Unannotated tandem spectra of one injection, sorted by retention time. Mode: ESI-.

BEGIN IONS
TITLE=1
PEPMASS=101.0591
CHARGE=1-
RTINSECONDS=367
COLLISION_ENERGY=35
101.059 100
99.041 2
73.028 3
71.012 3
60.992 44
59.012 2
56.994 75
END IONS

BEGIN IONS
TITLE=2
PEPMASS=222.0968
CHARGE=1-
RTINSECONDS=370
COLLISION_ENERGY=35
130.049 10
101.023 34
87.007 4
84.044 3
83.012 5
73.028 36
71.012 13
60.992 100
59.984 9
59.012 11
57.033 10
END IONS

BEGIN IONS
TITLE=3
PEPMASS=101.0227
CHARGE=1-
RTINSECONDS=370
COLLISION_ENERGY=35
101.023 3
99.041 4
73.028 5
71.012 5
60.992 61
57.033 3
56.994 100
END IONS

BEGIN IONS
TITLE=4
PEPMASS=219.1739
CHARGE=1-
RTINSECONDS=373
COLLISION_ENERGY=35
219.174 100
172.059 1
99.043 1
60.992 4
END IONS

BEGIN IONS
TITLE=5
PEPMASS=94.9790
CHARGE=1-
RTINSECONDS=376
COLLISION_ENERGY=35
94.979 47
76.968 100
END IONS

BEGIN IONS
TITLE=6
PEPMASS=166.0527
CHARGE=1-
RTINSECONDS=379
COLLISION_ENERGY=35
166.053 100
142.024 1
124.013 24
122.031 1
96.019 3
80.963 3
79.956 37
69.008 1
68.994 7
END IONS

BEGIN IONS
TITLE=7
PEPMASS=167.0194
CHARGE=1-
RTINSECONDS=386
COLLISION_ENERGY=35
167.019 100
142.024 3
124.013 62
97.003 2
96.019 8
79.956 1
69.008 3
68.994 5
END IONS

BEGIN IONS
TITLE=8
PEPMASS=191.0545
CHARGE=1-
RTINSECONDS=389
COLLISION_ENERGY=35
191.054 100
173.043 2
129.017 8
127.038 3
111.043 1
111.007 12
101.023 2
93.033 3
89.023 2
87.007 12
85.028 19
71.012 8
67.017 2
57.033 4
END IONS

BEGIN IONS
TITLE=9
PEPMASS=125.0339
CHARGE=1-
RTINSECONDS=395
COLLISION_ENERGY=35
96.737 16
96.489 16
91.241 32
84.299 18
81.044 100
71.450 18
64.834 18
54.705 15
END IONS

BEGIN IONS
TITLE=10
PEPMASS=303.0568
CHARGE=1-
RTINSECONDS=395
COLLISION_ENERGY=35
167.019 100
124.013 5
78.917 3
END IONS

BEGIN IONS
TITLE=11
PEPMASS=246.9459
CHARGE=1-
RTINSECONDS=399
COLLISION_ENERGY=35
167.019 100
124.013 7
78.917 8
END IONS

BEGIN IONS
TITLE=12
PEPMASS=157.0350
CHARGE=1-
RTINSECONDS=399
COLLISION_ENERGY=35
157.035 5
149.928 2
141.848 2
140.008 4
114.029 88
113.059 10
97.003 100
96.978 3
80.915 5
71.023 13
END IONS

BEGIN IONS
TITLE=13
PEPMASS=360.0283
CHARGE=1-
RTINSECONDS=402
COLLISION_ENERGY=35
190.070 7
160.060 100
128.070 4
128.034 9
118.049 50
116.034 16
112.039 4
101.023 6
98.059 6
89.023 3
84.044 4
80.915 5
78.917 83
72.007 18
END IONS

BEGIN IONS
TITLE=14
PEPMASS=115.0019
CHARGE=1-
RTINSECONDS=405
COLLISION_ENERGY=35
99.007 3
85.873 3
80.915 6
74.023 100
73.028 28
72.968 6
72.007 54
71.049 3
71.012 3
60.992 10
59.012 6
END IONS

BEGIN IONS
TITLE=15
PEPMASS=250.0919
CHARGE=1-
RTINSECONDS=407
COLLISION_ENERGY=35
130.049 100
110.059 18
109.028 5
101.023 3
98.059 4
92.049 6
89.023 6
88.039 26
84.044 4
73.028 9
71.012 5
68.049 71
66.033 3
59.012 8
END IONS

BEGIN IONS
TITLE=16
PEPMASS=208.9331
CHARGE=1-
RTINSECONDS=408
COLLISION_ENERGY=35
172.956 43
154.946 54
105.000 17
101.023 13
92.926 21
91.002 23
89.023 17
87.007 47
85.028 8
75.007 9
72.991 100
71.012 13
59.012 19
57.033 9
END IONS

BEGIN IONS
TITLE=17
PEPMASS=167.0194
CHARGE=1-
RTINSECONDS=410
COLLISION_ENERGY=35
167.019 100
142.024 2
132.866 2
124.013 62
97.003 2
96.019 8
69.008 3
68.994 5
END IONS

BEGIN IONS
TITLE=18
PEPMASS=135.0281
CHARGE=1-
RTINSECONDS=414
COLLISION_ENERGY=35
135.028 70
117.018 5
89.023 12
75.007 100
72.992 17
71.012 5
59.012 8
END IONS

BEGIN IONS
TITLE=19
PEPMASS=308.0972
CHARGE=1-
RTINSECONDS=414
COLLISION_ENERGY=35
170.044 12
130.049 3
100.039 2
98.059 18
88.039 2
87.007 100
END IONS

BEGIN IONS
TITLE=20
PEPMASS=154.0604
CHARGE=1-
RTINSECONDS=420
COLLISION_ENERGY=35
154.061 100
138.037 2
137.034 36
136.050 5
118.049 1
118.039 2
110.071 13
109.039 3
108.055 6
93.044 35
81.044 5
80.036 3
72.007 7
67.029 3
END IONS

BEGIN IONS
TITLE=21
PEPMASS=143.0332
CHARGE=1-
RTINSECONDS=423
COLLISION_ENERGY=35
127.050 9
115.002 65
112.986 5
102.054 7
101.059 18
99.007 6
87.007 28
83.049 15
83.012 4
73.028 4
72.015 4
71.012 100
59.012 9
56.994 7
END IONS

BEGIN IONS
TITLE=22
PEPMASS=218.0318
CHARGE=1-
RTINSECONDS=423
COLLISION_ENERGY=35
130.098 56
124.871 53
101.955 54
89.023 100
END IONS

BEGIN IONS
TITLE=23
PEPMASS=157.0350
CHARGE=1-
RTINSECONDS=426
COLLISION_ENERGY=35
157.035 8
140.009 5
114.029 85
98.006 3
97.003 100
71.023 9
59.024 3
END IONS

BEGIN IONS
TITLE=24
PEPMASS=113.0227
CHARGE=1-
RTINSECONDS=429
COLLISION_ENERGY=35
97.019 7
88.038 7
87.035 61
86.031 49
85.028 6
85.023 6
72.991 4
71.048 6
71.012 100
68.994 5
59.040 7
59.012 5
58.036 14
56.021 4
END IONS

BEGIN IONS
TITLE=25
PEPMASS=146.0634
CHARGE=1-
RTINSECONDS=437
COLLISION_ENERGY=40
130.059 19
130.040 36
129.056 100
129.018 7
127.040 12
111.045 19
103.077 19
87.007 61
86.051 30
85.028 20
75.027 7
74.023 9
59.012 8
58.028 8
END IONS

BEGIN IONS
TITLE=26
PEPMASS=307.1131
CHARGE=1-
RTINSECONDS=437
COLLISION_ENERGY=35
187.071 100
180.086 49
170.044 13
145.060 60
143.081 35
125.070 12
124.006 20
113.070 17
112.039 8
101.023 12
89.023 9
84.044 33
82.028 38
59.012 8
END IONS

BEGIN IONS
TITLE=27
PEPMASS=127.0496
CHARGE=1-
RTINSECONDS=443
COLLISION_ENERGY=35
88.039 100
68.994 2
58.992 2
END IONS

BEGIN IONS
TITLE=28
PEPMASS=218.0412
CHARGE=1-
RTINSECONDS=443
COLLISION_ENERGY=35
190.103 80
174.343 94
155.783 84
152.774 90
117.734 76
91.241 100
65.763 68
55.618 87
52.161 67
END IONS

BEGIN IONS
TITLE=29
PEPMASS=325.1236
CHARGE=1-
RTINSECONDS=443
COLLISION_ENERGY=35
145.060 100
128.034 6
127.050 18
125.034 3
109.039 3
END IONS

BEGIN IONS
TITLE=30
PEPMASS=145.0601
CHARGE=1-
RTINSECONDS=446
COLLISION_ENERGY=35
145.060 100
128.034 43
127.050 91
125.034 16
109.039 21
107.023 5
101.070 17
99.055 4
98.023 4
97.039 4
84.044 22
82.028 4
74.023 10
72.008 7
END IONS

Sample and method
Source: Mus musculus
Instrument: Thermo Q Exactive Orbitrap
Treatment: 13C-glucose infusion of dam for 3 hours
Material: maternal serum
Genotype: Akita diabetic dam
Time: embryonic day 15
Health: diabetic pregnancy (hyperglycemic)
Title: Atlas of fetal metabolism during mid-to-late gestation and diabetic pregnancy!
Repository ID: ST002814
